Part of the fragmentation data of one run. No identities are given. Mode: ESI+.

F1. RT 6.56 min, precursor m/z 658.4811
656.493 ... 15%
642.486 ... 59%
641.482 ... 100%
553.431 ... 14%
460.271 ... 14%
459.284 ... 14%
397.228 ... 26%
365.135 ... 20%
315.287 ... 19%
271.262 ... 34%
221.141 ... 16%
177.110 ... 34%
175.095 ... 27%
133.086 ... 14%

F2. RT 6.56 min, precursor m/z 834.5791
832.598 ... 54%
819.608 ... 32%
818.599 ... 63%
817.585 ... 100%
657.303 ... 35%
485.288 ... 35%
427.141 ... 72%
271.260 ... 37%
221.133 ... 46%
183.207 ... 44%
177.108 ... 32%
133.083 ... 45%
117.090 ... 45%
113.099 ... 30%

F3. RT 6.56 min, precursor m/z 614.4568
612.464 ... 21%
599.454 ... 19%
598.463 ... 34%
597.455 ... 100%
582.379 ... 9%
415.252 ... 29%
397.246 ... 10%
337.100 ... 14%
315.283 ... 13%
271.259 ... 18%
221.136 ... 31%
183.211 ... 9%
177.109 ... 16%
133.085 ... 21%

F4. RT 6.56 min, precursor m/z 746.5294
731.535 ... 9%
730.536 ... 30%
729.533 ... 100%
549.334 ... 8%
547.328 ... 25%
397.242 ... 7%
355.223 ... 9%
337.096 ... 8%
315.291 ... 8%
227.235 ... 9%
177.110 ... 29%
175.096 ... 11%
133.085 ... 28%
117.087 ... 7%

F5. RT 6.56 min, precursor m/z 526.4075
524.411 ... 9%
511.407 ... 10%
510.408 ... 29%
509.401 ... 100%
507.381 ... 10%
365.137 ... 14%
328.204 ... 15%
327.201 ... 42%
309.186 ... 9%
265.164 ... 15%
221.135 ... 17%
199.124 ... 8%
177.113 ... 28%
133.085 ... 30%

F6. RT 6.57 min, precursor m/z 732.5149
730.537 ... 35%
729.537 ... 28%
716.523 ... 43%
715.518 ... 100%
547.338 ... 17%
353.218 ... 17%
315.286 ... 15%
309.185 ... 34%
301.274 ... 14%
265.163 ... 27%
221.137 ... 22%
183.210 ... 16%
177.110 ... 48%
133.085 ... 50%

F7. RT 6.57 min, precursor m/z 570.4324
554.433 ... 28%
553.428 ... 100%
551.415 ... 10%
372.224 ... 9%
371.227 ... 19%
315.290 ... 9%
309.195 ... 5%
298.743 ... 6%
271.260 ... 11%
265.159 ... 10%
227.236 ... 6%
221.136 ... 6%
177.111 ... 19%
133.084 ... 20%

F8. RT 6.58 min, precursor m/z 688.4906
686.515 ... 19%
685.511 ... 48%
672.497 ... 60%
671.493 ... 100%
503.306 ... 27%
397.240 ... 12%
353.207 ... 12%
309.189 ... 23%
301.272 ... 22%
257.247 ... 12%
221.136 ... 18%
213.219 ... 19%
177.111 ... 26%
133.085 ... 23%

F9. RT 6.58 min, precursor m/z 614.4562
612.471 ... 18%
599.456 ... 13%
598.459 ... 25%
597.455 ... 100%
582.383 ... 12%
416.252 ... 11%
415.251 ... 29%
337.107 ... 16%
309.187 ... 11%
271.260 ... 10%
265.164 ... 18%
221.140 ... 12%
177.109 ... 16%
133.085 ... 12%

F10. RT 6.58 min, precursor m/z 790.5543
788.572 ... 18%
788.502 ... 14%
774.562 ... 39%
773.560 ... 100%
592.362 ... 13%
591.349 ... 14%
485.226 ... 13%
422.346 ... 22%
315.280 ... 16%
221.136 ... 15%
195.144 ... 21%
177.110 ... 42%
134.088 ... 16%
133.085 ... 21%

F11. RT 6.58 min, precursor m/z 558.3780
556.436 ... 24%
555.318 ... 24%
552.870 ... 25%
552.357 ... 66%
550.891 ... 51%
550.389 ... 100%
549.886 ... 96%
507.369 ... 30%
459.290 ... 25%
450.765 ... 28%
221.137 ... 28%
163.075 ... 26%
133.085 ... 54%
117.088 ... 25%

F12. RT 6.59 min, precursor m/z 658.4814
643.487 ... 8%
642.487 ... 57%
641.481 ... 100%
459.279 ... 18%
365.133 ... 10%
353.215 ... 6%
315.286 ... 15%
309.189 ... 8%
271.261 ... 10%
265.163 ... 16%
227.239 ... 6%
221.135 ... 13%
177.111 ... 15%
133.085 ... 18%

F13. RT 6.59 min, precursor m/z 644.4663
642.505 ... 11%
642.493 ... 18%
629.473 ... 23%
628.470 ... 76%
627.466 ... 100%
459.279 ... 19%
315.285 ... 12%
301.272 ... 15%
265.162 ... 11%
257.245 ... 12%
221.137 ... 23%
177.111 ... 23%
133.085 ... 43%
117.090 ... 11%

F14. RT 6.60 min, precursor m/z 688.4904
686.515 ... 56%
685.502 ... 29%
672.495 ... 46%
671.489 ... 76%
315.289 ... 31%
309.188 ... 60%
301.277 ... 30%
271.257 ... 38%
265.163 ... 67%
257.248 ... 31%
221.139 ... 40%
177.112 ... 58%
151.096 ... 31%
133.085 ... 100%

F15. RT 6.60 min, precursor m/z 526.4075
511.410 ... 9%
510.407 ... 36%
509.403 ... 100%
327.201 ... 35%
315.289 ... 10%
309.189 ... 9%
272.264 ... 7%
271.262 ... 9%
265.165 ... 9%
221.136 ... 14%
199.124 ... 23%
177.111 ... 19%
133.085 ... 21%
117.091 ... 7%

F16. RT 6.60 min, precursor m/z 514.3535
512.415 ... 7%
508.339 ... 9%
506.865 ... 25%
506.366 ... 46%
505.862 ... 100%
415.258 ... 9%
414.759 ... 20%
406.246 ... 9%
365.132 ... 6%
315.301 ... 6%
227.235 ... 6%
177.112 ... 13%
134.088 ... 6%
133.085 ... 21%

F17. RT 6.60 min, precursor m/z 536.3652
534.314 ... 10%
530.855 ... 18%
530.355 ... 19%
528.874 ... 38%
528.377 ... 76%
527.874 ... 100%
437.278 ... 10%
436.764 ... 14%
265.168 ... 10%
261.108 ... 11%
221.137 ... 14%
177.109 ... 19%
133.084 ... 44%
124.079 ... 12%

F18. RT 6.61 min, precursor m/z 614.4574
599.251 ... 8%
598.249 ... 38%
597.244 ... 100%
416.108 ... 3%
415.106 ... 22%
353.088 ... 4%
336.977 ... 4%
315.177 ... 6%
309.078 ... 4%
271.166 ... 10%
265.068 ... 4%
221.058 ... 8%
177.048 ... 7%
133.038 ... 18%

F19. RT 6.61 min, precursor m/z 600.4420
598.248 ... 10%
597.244 ... 7%
584.237 ... 35%
583.233 ... 100%
415.104 ... 11%
365.003 ... 16%
302.165 ... 8%
301.165 ... 17%
265.071 ... 7%
261.013 ... 7%
257.154 ... 10%
221.056 ... 17%
177.046 ... 19%
133.037 ... 19%

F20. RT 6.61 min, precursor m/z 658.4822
643.257 ... 9%
642.257 ... 30%
641.254 ... 100%
562.194 ... 12%
561.198 ... 27%
460.115 ... 8%
459.112 ... 17%
365.005 ... 7%
315.173 ... 8%
309.080 ... 6%
271.166 ... 17%
221.055 ... 14%
177.047 ... 8%
133.037 ... 27%

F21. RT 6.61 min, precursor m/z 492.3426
486.655 ... 13%
486.152 ... 22%
484.677 ... 26%
484.178 ... 86%
483.677 ... 100%
395.089 ... 8%
393.109 ... 11%
384.098 ... 8%
271.165 ... 5%
232.050 ... 4%
221.056 ... 11%
177.047 ... 8%
133.036 ... 20%
117.047 ... 5%

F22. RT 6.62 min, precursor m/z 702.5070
687.270 ... 9%
686.270 ... 45%
685.264 ... 100%
605.214 ... 12%
503.123 ... 18%
378.180 ... 9%
365.004 ... 70%
315.170 ... 14%
309.078 ... 9%
221.060 ... 11%
183.146 ... 9%
177.050 ... 9%
163.016 ... 26%
133.037 ... 19%

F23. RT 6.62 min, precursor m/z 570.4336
555.239 ... 8%
554.235 ... 38%
553.234 ... 100%
372.099 ... 7%
371.094 ... 30%
316.176 ... 5%
315.175 ... 10%
283.072 ... 6%
271.165 ... 7%
265.070 ... 6%
221.057 ... 14%
183.144 ... 6%
177.048 ... 18%
133.037 ... 11%

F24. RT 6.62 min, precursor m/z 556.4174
549.694 ... 5%
541.226 ... 9%
540.225 ... 24%
539.223 ... 100%
495.211 ... 6%
371.094 ... 21%
301.165 ... 13%
283.075 ... 6%
265.069 ... 6%
257.153 ... 16%
221.057 ... 10%
213.143 ... 6%
177.048 ... 20%
133.037 ... 19%

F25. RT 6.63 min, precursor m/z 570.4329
555.042 ... 5%
554.038 ... 31%
553.036 ... 100%
371.967 ... 7%
370.960 ... 43%
359.058 ... 3%
352.966 ... 3%
315.063 ... 11%
282.975 ... 4%
271.069 ... 7%
264.975 ... 7%
220.979 ... 8%
176.985 ... 19%
132.989 ... 17%

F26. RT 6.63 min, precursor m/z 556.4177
554.069 ... 8%
553.039 ... 7%
541.035 ... 9%
540.032 ... 32%
539.030 ... 100%
495.035 ... 5%
458.955 ... 5%
370.963 ... 23%
301.059 ... 9%
258.066 ... 5%
257.063 ... 15%
220.976 ... 9%
176.984 ... 9%
132.990 ... 15%

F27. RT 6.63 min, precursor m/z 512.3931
505.503 ... 8%
497.039 ... 7%
496.038 ... 34%
495.036 ... 100%
414.467 ... 8%
405.958 ... 9%
327.972 ... 6%
326.967 ... 25%
308.971 ... 7%
301.057 ... 12%
257.063 ... 13%
220.981 ... 13%
176.984 ... 16%
132.990 ... 26%

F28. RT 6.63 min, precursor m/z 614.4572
599.034 ... 8%
598.032 ... 30%
597.033 ... 100%
415.958 ... 6%
414.958 ... 18%
315.066 ... 12%
308.966 ... 9%
271.071 ... 6%
264.974 ... 5%
220.980 ... 7%
183.078 ... 5%
176.985 ... 12%
173.028 ... 6%
132.991 ... 9%

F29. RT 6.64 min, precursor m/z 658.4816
643.033 ... 7%
642.027 ... 31%
641.027 ... 100%
560.997 ... 7%
459.956 ... 7%
458.949 ... 13%
414.954 ... 8%
315.068 ... 12%
271.068 ... 8%
264.972 ... 8%
220.977 ... 8%
183.082 ... 9%
176.986 ... 10%
132.991 ... 14%

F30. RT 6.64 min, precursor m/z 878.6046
863.016 ... 16%
862.001 ... 45%
861.005 ... 100%
642.395 ... 15%
352.966 ... 18%
315.065 ... 14%
311.766 ... 11%
220.977 ... 30%
192.993 ... 12%
176.985 ... 31%
158.997 ... 12%
132.990 ... 39%
117.005 ... 19%
113.053 ... 13%

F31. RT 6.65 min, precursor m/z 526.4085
511.224 ... 5%
510.225 ... 27%
509.222 ... 100%
465.212 ... 4%
328.088 ... 9%
327.084 ... 43%
315.174 ... 7%
309.083 ... 3%
271.166 ... 6%
265.069 ... 5%
221.058 ... 8%
183.142 ... 4%
177.048 ... 12%
133.038 ... 18%

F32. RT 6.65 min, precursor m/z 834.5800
819.303 ... 13%
818.302 ... 38%
817.296 ... 100%
685.705 ... 7%
635.163 ... 11%
579.272 ... 7%
353.088 ... 7%
315.179 ... 9%
271.165 ... 9%
265.068 ... 14%
221.055 ... 9%
177.048 ... 19%
133.036 ... 20%
127.100 ... 9%

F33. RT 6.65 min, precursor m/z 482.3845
467.217 ... 10%
466.215 ... 28%
465.212 ... 100%
315.176 ... 5%
284.078 ... 9%
283.074 ... 47%
271.166 ... 6%
239.063 ... 2%
221.058 ... 5%
195.050 ... 2%
183.144 ... 3%
177.047 ... 14%
133.036 ... 8%
127.101 ... 3%

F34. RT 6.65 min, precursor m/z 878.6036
864.308 ... 20%
863.320 ... 24%
862.309 ... 65%
861.305 ... 100%
817.306 ... 14%
679.188 ... 15%
672.094 ... 18%
529.124 ... 16%
353.093 ... 20%
221.053 ... 31%
177.048 ... 31%
133.037 ... 85%
113.090 ... 16%
89.028 ... 19%

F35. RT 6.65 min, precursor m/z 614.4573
599.246 ... 13%
598.246 ... 40%
597.243 ... 100%
416.106 ... 11%
415.105 ... 31%
336.977 ... 6%
327.083 ... 7%
315.174 ... 15%
271.164 ... 8%
265.070 ... 9%
221.058 ... 9%
183.142 ... 13%
177.049 ... 14%
133.037 ... 22%

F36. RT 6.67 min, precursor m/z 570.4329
555.438 ... 12%
554.433 ... 40%
553.429 ... 100%
509.401 ... 5%
465.378 ... 5%
372.230 ... 6%
371.225 ... 36%
315.287 ... 5%
309.190 ... 4%
271.262 ... 5%
265.162 ... 8%
221.135 ... 12%
177.111 ... 13%
133.085 ... 14%

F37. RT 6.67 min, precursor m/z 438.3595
423.354 ... 8%
422.353 ... 30%
421.350 ... 100%
272.272 ... 3%
271.262 ... 8%
240.150 ... 8%
239.147 ... 59%
221.138 ... 4%
199.131 ... 3%
195.118 ... 3%
183.206 ... 3%
177.110 ... 11%
155.097 ... 4%
133.085 ... 21%

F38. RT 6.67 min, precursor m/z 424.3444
422.356 ... 7%
409.340 ... 7%
408.339 ... 22%
407.334 ... 100%
318.195 ... 9%
301.268 ... 6%
257.246 ... 8%
239.147 ... 37%
221.136 ... 11%
177.108 ... 15%
169.193 ... 6%
151.094 ... 5%
133.084 ... 18%
117.091 ... 5%

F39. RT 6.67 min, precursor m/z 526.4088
511.410 ... 7%
510.406 ... 27%
509.403 ... 100%
328.203 ... 4%
327.200 ... 44%
315.286 ... 6%
309.184 ... 5%
271.260 ... 5%
239.145 ... 4%
221.138 ... 16%
183.210 ... 4%
177.111 ... 13%
133.085 ... 15%
127.147 ... 4%

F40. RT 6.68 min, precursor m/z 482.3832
467.385 ... 8%
466.379 ... 28%
465.375 ... 100%
315.288 ... 9%
285.180 ... 4%
284.176 ... 8%
283.173 ... 69%
271.260 ... 7%
265.163 ... 5%
221.139 ... 4%
195.123 ... 4%
183.209 ... 5%
177.111 ... 15%
133.084 ... 17%

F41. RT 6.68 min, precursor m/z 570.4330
555.434 ... 5%
554.432 ... 28%
553.430 ... 100%
372.228 ... 7%
371.226 ... 35%
327.200 ... 5%
315.289 ... 5%
309.188 ... 4%
271.260 ... 5%
265.162 ... 5%
239.147 ... 5%
221.137 ... 6%
177.109 ... 11%
133.084 ... 14%

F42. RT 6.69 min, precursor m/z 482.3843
467.380 ... 3%
466.380 ... 25%
465.378 ... 100%
377.324 ... 5%
315.288 ... 6%
284.177 ... 7%
283.173 ... 45%
271.262 ... 3%
221.135 ... 5%
195.121 ... 3%
183.209 ... 5%
178.116 ... 3%
177.111 ... 15%
133.084 ... 17%

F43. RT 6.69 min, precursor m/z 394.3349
379.333 ... 5%
378.328 ... 27%
377.323 ... 100%
337.105 ... 4%
271.257 ... 4%
196.125 ... 10%
195.122 ... 87%
184.220 ... 4%
183.210 ... 7%
178.109 ... 5%
177.110 ... 11%
133.084 ... 23%
127.146 ... 7%
107.068 ... 5%

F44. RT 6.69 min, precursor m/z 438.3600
423.352 ... 5%
422.355 ... 26%
421.351 ... 100%
315.286 ... 5%
271.267 ... 3%
240.152 ... 10%
239.146 ... 71%
221.137 ... 5%
183.208 ... 4%
177.111 ... 12%
151.098 ... 4%
134.089 ... 4%
133.085 ... 23%
113.131 ... 4%

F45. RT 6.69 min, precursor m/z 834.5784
818.592 ... 35%
817.590 ... 100%
737.508 ... 22%
636.385 ... 15%
497.180 ... 14%
495.346 ... 13%
434.174 ... 13%
309.193 ... 18%
265.170 ... 13%
183.209 ... 17%
177.108 ... 22%
168.104 ... 12%
135.107 ... 17%
133.086 ... 40%

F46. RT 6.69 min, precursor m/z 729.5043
547.331 ... 46%
415.262 ... 19%
397.250 ... 19%
338.110 ... 21%
337.105 ... 20%
315.288 ... 29%
309.191 ... 22%
271.261 ... 55%
265.164 ... 36%
227.236 ... 29%
221.136 ... 22%
219.116 ... 22%
177.110 ... 100%
133.083 ... 70%

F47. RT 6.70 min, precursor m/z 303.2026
292.180 ... 3%
283.173 ... 3%
257.194 ... 3%
221.189 ... 4%
219.160 ... 3%
201.147 ... 12%
173.082 ... 3%
157.085 ... 3%
146.087 ... 12%
145.084 ... 100%
135.026 ... 3%
117.014 ... 4%
113.057 ... 6%
91.031 ... 4%

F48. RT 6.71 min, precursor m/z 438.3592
423.358 ... 7%
422.354 ... 27%
421.351 ... 100%
377.322 ... 3%
359.313 ... 3%
240.151 ... 10%
239.148 ... 76%
221.137 ... 5%
195.121 ... 3%
183.208 ... 6%
177.111 ... 8%
134.087 ... 3%
133.084 ... 19%
113.131 ... 4%

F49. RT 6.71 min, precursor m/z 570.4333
556.437 ... 5%
555.437 ... 5%
554.432 ... 34%
553.430 ... 100%
372.227 ... 12%
371.226 ... 46%
327.201 ... 4%
315.287 ... 6%
271.258 ... 5%
265.163 ... 7%
221.135 ... 11%
183.207 ... 5%
177.111 ... 10%
133.084 ... 13%

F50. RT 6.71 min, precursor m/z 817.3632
751.526 ... 39%
747.365 ... 39%
636.400 ... 53%
629.248 ... 41%
602.335 ... 47%
581.303 ... 36%
546.245 ... 46%
545.228 ... 36%
201.106 ... 38%
177.092 ... 93%
133.088 ... 53%
129.053 ... 100%
117.092 ... 38%
111.045 ... 55%

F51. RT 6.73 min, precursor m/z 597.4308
416.107 ... 13%
415.104 ... 100%
371.094 ... 20%
353.089 ... 19%
327.085 ... 13%
315.171 ... 26%
309.074 ... 18%
271.163 ... 29%
266.071 ... 13%
265.068 ... 19%
183.144 ... 22%
178.056 ... 15%
177.047 ... 91%
133.036 ... 95%

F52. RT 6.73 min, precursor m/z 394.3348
378.193 ... 26%
377.190 ... 88%
376.248 ... 2%
197.057 ... 2%
196.056 ... 6%
195.053 ... 100%
183.143 ... 3%
177.047 ... 9%
156.045 ... 2%
139.004 ... 2%
134.045 ... 2%
133.037 ... 24%
113.091 ... 3%
102.032 ... 3%

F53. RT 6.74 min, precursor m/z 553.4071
509.224 ... 9%
372.097 ... 30%
371.093 ... 99%
328.084 ... 10%
327.084 ... 23%
315.173 ... 20%
283.074 ... 8%
271.163 ... 34%
265.070 ... 17%
227.153 ... 11%
221.058 ... 40%
183.145 ... 24%
177.046 ... 77%
133.037 ... 100%

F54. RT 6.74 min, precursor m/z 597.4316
553.230 ... 28%
416.110 ... 18%
415.103 ... 100%
371.097 ... 23%
327.081 ... 34%
315.174 ... 37%
309.082 ... 17%
283.076 ... 16%
271.164 ... 25%
265.066 ... 20%
221.059 ... 34%
183.141 ... 37%
177.050 ... 64%
133.036 ... 88%

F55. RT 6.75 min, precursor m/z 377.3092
337.985 ... 6%
297.112 ... 7%
244.996 ... 7%
198.984 ... 6%
196.052 ... 11%
195.052 ... 100%
177.047 ... 12%
152.043 ... 8%
151.041 ... 14%
149.007 ... 12%
133.038 ... 35%
127.102 ... 7%
104.992 ... 7%
97.068 ... 6%

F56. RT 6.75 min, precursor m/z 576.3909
574.749 ... 24%
573.258 ... 43%
571.688 ... 33%
443.164 ... 19%
379.891 ... 17%
365.006 ... 67%
364.965 ... 17%
337.986 ... 23%
336.981 ... 100%
336.121 ... 17%
261.018 ... 46%
257.160 ... 17%
221.055 ... 21%
177.052 ... 17%

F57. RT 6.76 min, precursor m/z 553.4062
372.227 ... 15%
371.225 ... 100%
327.203 ... 36%
315.286 ... 30%
309.189 ... 33%
283.172 ... 31%
271.263 ... 28%
265.161 ... 18%
239.149 ... 21%
221.137 ... 27%
183.211 ... 29%
177.111 ... 74%
133.084 ... 89%
117.091 ... 15%

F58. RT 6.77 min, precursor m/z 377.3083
363.315 ... 6%
358.274 ... 6%
337.103 ... 11%
261.217 ... 6%
215.130 ... 6%
196.124 ... 15%
195.121 ... 100%
183.209 ... 8%
178.116 ... 8%
177.109 ... 13%
151.096 ... 9%
133.085 ... 22%
129.056 ... 8%
113.135 ... 6%

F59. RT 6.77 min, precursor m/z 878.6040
863.609 ... 65%
862.614 ... 70%
861.615 ... 59%
731.342 ... 54%
556.611 ... 65%
535.915 ... 57%
359.302 ... 52%
353.215 ... 87%
271.257 ... 52%
263.088 ... 57%
251.083 ... 54%
191.031 ... 63%
121.066 ... 52%
117.089 ... 100%

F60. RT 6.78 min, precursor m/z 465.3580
422.353 ... 8%
421.352 ... 15%
315.288 ... 7%
285.186 ... 6%
284.179 ... 17%
283.174 ... 100%
271.261 ... 10%
239.146 ... 28%
221.136 ... 20%
195.120 ... 10%
177.111 ... 31%
151.098 ... 6%
133.084 ... 50%
113.132 ... 6%

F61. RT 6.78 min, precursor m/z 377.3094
271.265 ... 7%
196.121 ... 5%
195.167 ... 4%
195.122 ... 100%
183.208 ... 6%
177.111 ... 20%
177.086 ... 5%
151.097 ... 18%
150.057 ... 4%
134.089 ... 4%
133.084 ... 35%
130.074 ... 4%
127.147 ... 6%
107.071 ... 4%

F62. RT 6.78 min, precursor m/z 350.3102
334.302 ... 14%
333.297 ... 27%
331.253 ... 3%
271.257 ... 3%
217.168 ... 3%
183.212 ... 6%
153.105 ... 3%
152.098 ... 11%
151.095 ... 100%
141.168 ... 3%
133.083 ... 21%
127.147 ... 8%
122.937 ... 2%
99.111 ... 2%

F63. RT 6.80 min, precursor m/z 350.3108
334.304 ... 4%
333.297 ... 35%
227.243 ... 2%
183.204 ... 3%
152.097 ... 4%
151.095 ... 100%
141.166 ... 1%
134.086 ... 3%
133.085 ... 11%
131.085 ... 2%
113.129 ... 4%
111.115 ... 4%
107.068 ... 2%
97.096 ... 2%

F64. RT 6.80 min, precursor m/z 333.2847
283.150 ... 6%
273.018 ... 7%
197.149 ... 6%
183.204 ... 8%
165.122 ... 7%
152.092 ... 7%
151.095 ... 100%
150.061 ... 18%
149.058 ... 98%
138.129 ... 7%
133.084 ... 18%
111.112 ... 6%
106.036 ... 7%
105.032 ... 31%

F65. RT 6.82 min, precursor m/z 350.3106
334.302 ... 9%
333.298 ... 30%
271.263 ... 3%
228.246 ... 2%
183.208 ... 6%
169.105 ... 2%
152.097 ... 5%
151.095 ... 100%
141.163 ... 3%
134.086 ... 5%
133.084 ... 16%
113.133 ... 4%
107.068 ... 3%
89.059 ... 2%

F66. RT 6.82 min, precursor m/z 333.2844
315.113 ... 5%
314.986 ... 6%
303.180 ... 7%
183.207 ... 8%
151.094 ... 33%
150.064 ... 10%
149.058 ... 100%
137.979 ... 7%
133.084 ... 25%
123.115 ... 5%
115.076 ... 5%
109.063 ... 7%
106.035 ... 6%
105.033 ... 23%

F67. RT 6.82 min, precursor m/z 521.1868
515.314 ... 64%
408.302 ... 50%
364.256 ... 50%
320.230 ... 50%
279.136 ... 50%
225.082 ... 57%
199.125 ... 68%
193.125 ... 50%
185.009 ... 59%
177.087 ... 100%
132.062 ... 52%
117.089 ... 52%
111.045 ... 50%
105.031 ... 52%

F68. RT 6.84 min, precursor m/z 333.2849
288.697 ... 7%
255.148 ... 6%
244.875 ... 7%
224.870 ... 6%
200.012 ... 7%
152.102 ... 14%
151.095 ... 59%
150.062 ... 16%
149.058 ... 100%
133.090 ... 7%
125.133 ... 7%
113.129 ... 6%
106.032 ... 11%
105.033 ... 23%

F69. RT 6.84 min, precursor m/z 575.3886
573.387 ... 16%
572.463 ... 39%
571.456 ... 27%
556.438 ... 16%
555.437 ... 45%
413.385 ... 16%
373.228 ... 32%
371.215 ... 18%
365.130 ... 50%
338.107 ... 31%
337.103 ... 100%
321.106 ... 16%
262.115 ... 20%
261.111 ... 75%

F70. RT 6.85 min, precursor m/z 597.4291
415.253 ... 100%
359.314 ... 20%
327.198 ... 16%
315.281 ... 20%
311.250 ... 16%
283.172 ... 27%
271.259 ... 31%
265.157 ... 26%
227.241 ... 18%
221.136 ... 33%
183.211 ... 35%
177.109 ... 56%
141.163 ... 19%
133.084 ... 61%

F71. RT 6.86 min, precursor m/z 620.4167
618.497 ... 59%
617.486 ... 76%
600.457 ... 86%
436.243 ... 43%
365.125 ... 52%
337.105 ... 60%
287.172 ... 45%
283.143 ... 47%
211.111 ... 41%
191.025 ... 43%
163.073 ... 100%
126.067 ... 52%
125.133 ... 47%
105.073 ... 43%

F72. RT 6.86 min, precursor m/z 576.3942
557.427 ... 21%
414.374 ... 26%
413.374 ... 43%
411.353 ... 17%
395.363 ... 23%
373.226 ... 23%
365.137 ... 37%
351.219 ... 19%
337.102 ... 100%
318.167 ... 28%
278.021 ... 18%
261.108 ... 20%
244.039 ... 18%
171.079 ... 17%

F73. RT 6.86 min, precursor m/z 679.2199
677.479 ... 4%
677.430 ... 3%
605.365 ... 3%
495.333 ... 4%
367.139 ... 4%
366.137 ... 26%
365.133 ... 100%
356.920 ... 3%
355.281 ... 4%
339.106 ... 4%
338.109 ... 10%
337.102 ... 47%
175.138 ... 3%
149.054 ... 3%

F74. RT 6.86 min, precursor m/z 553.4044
509.397 ... 21%
372.228 ... 26%
371.227 ... 98%
328.200 ... 14%
327.202 ... 14%
316.288 ... 14%
315.287 ... 28%
309.189 ... 15%
283.178 ... 15%
271.262 ... 26%
221.135 ... 25%
183.209 ... 29%
177.110 ... 59%
133.084 ... 100%

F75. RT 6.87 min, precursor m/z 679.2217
677.480 ... 13%
622.330 ... 3%
603.176 ... 3%
435.115 ... 4%
367.141 ... 7%
366.136 ... 19%
365.134 ... 100%
338.106 ... 10%
337.104 ... 36%
329.259 ... 3%
304.074 ... 3%
226.172 ... 3%
125.096 ... 4%
105.036 ... 3%

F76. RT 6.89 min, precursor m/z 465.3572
421.351 ... 39%
398.714 ... 11%
315.287 ... 14%
284.174 ... 12%
283.173 ... 100%
271.258 ... 20%
239.146 ... 25%
221.134 ... 15%
195.120 ... 19%
183.208 ... 17%
177.109 ... 84%
133.084 ... 77%
131.071 ... 15%
111.118 ... 15%

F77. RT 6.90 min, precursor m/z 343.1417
341.259 ... 8%
327.076 ... 6%
261.108 ... 6%
241.187 ... 6%
229.052 ... 7%
209.056 ... 6%
207.181 ... 6%
164.078 ... 6%
163.074 ... 100%
151.093 ... 6%
143.041 ... 7%
109.103 ... 7%
106.035 ... 13%
105.033 ... 65%

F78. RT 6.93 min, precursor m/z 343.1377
341.347 ... 4%
340.717 ... 4%
325.292 ... 4%
240.218 ... 4%
218.953 ... 5%
195.072 ... 4%
164.078 ... 12%
163.074 ... 100%
162.126 ... 4%
149.130 ... 4%
143.086 ... 5%
135.041 ... 4%
106.034 ... 4%
105.032 ... 54%

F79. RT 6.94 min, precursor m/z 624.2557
621.443 ... 14%
620.437 ... 20%
445.374 ... 23%
435.320 ... 10%
427.353 ... 14%
427.176 ... 10%
369.133 ... 18%
337.103 ... 36%
222.120 ... 11%
221.116 ... 22%
164.078 ... 36%
163.073 ... 100%
106.035 ... 14%
105.032 ... 43%

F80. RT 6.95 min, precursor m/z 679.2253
677.478 ... 7%
677.428 ... 8%
661.427 ... 5%
612.427 ... 4%
383.183 ... 3%
367.130 ... 5%
366.136 ... 29%
365.134 ... 100%
340.109 ... 4%
338.106 ... 17%
337.103 ... 50%
188.153 ... 4%
163.077 ... 3%
131.087 ... 4%

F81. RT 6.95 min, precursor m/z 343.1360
341.269 ... 5%
340.233 ... 5%
325.271 ... 7%
307.244 ... 4%
307.157 ... 4%
260.129 ... 4%
241.221 ... 4%
233.223 ... 4%
185.916 ... 5%
181.116 ... 5%
164.077 ... 19%
163.074 ... 100%
105.032 ... 32%
98.980 ... 4%

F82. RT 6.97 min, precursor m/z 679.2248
677.478 ... 3%
367.142 ... 4%
366.134 ... 25%
365.134 ... 100%
338.104 ... 10%
337.102 ... 50%
283.160 ... 3%
263.078 ... 3%
222.139 ... 3%
197.015 ... 3%
156.100 ... 3%
146.089 ... 4%
133.102 ... 3%
105.068 ... 3%

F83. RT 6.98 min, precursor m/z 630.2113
594.472 ... 33%
443.339 ... 33%
410.132 ... 31%
337.098 ... 100%
315.113 ... 33%
305.177 ... 31%
287.098 ... 34%
261.110 ... 44%
164.073 ... 81%
163.076 ... 84%
123.118 ... 30%
109.098 ... 30%
107.038 ... 39%
105.032 ... 51%

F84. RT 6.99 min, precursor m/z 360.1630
328.185 ... 2%
297.903 ... 2%
259.760 ... 2%
255.189 ... 2%
251.047 ... 2%
201.151 ... 2%
169.082 ... 2%
164.077 ... 12%
163.074 ... 100%
133.096 ... 2%
123.038 ... 2%
111.114 ... 2%
106.036 ... 4%
105.032 ... 36%

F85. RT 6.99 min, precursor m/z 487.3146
485.319 ... 19%
471.331 ... 17%
469.332 ... 100%
373.285 ... 18%
364.070 ... 14%
325.200 ... 14%
284.178 ... 22%
227.178 ... 14%
227.145 ... 18%
225.168 ... 14%
216.141 ... 14%
153.067 ... 16%
149.131 ... 16%
135.089 ... 14%

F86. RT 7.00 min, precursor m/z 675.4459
673.424 ... 5%
672.507 ... 4%
667.473 ... 8%
366.138 ... 7%
365.134 ... 100%
360.183 ... 7%
344.157 ... 5%
343.157 ... 4%
338.106 ... 8%
337.103 ... 66%
195.145 ... 4%
163.075 ... 11%
149.058 ... 5%
133.084 ... 5%

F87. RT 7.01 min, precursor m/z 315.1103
312.356 ... 6%
285.083 ... 6%
281.703 ... 6%
270.158 ... 6%
253.126 ... 6%
204.104 ... 6%
177.090 ... 33%
155.108 ... 6%
151.062 ... 6%
150.061 ... 14%
149.058 ... 100%
143.015 ... 8%
129.085 ... 6%
105.032 ... 34%

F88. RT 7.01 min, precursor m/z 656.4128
654.465 ... 32%
654.411 ... 6%
653.963 ... 38%
653.461 ... 100%
644.942 ... 12%
533.291 ... 6%
366.145 ... 9%
365.133 ... 25%
339.118 ... 6%
338.104 ... 14%
278.048 ... 6%
229.145 ... 7%
157.075 ... 6%
153.033 ... 6%

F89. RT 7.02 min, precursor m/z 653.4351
646.364 ... 3%
645.459 ... 3%
473.317 ... 4%
469.342 ... 3%
452.208 ... 3%
365.135 ... 27%
338.104 ... 30%
337.229 ... 3%
337.196 ... 3%
337.104 ... 100%
337.042 ... 4%
201.126 ... 4%
161.120 ... 4%
133.080 ... 5%

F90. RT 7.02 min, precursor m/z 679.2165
632.424 ... 3%
437.332 ... 2%
367.140 ... 5%
366.137 ... 29%
365.133 ... 100%
341.231 ... 3%
338.106 ... 15%
337.156 ... 3%
337.102 ... 56%
219.121 ... 3%
211.065 ... 3%
199.119 ... 3%
183.029 ... 2%
149.132 ... 3%

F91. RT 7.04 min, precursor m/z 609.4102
601.921 ... 25%
601.415 ... 27%
600.923 ... 55%
447.374 ... 17%
396.368 ... 31%
395.364 ... 87%
365.134 ... 31%
312.262 ... 30%
311.252 ... 19%
221.115 ... 30%
177.110 ... 21%
163.074 ... 100%
155.100 ... 24%
133.083 ... 67%

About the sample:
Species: Homo sapiens
Instrument: maXis
Study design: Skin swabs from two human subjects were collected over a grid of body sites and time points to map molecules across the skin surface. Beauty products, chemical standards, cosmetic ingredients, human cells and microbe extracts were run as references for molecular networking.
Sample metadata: material: skin swab
Data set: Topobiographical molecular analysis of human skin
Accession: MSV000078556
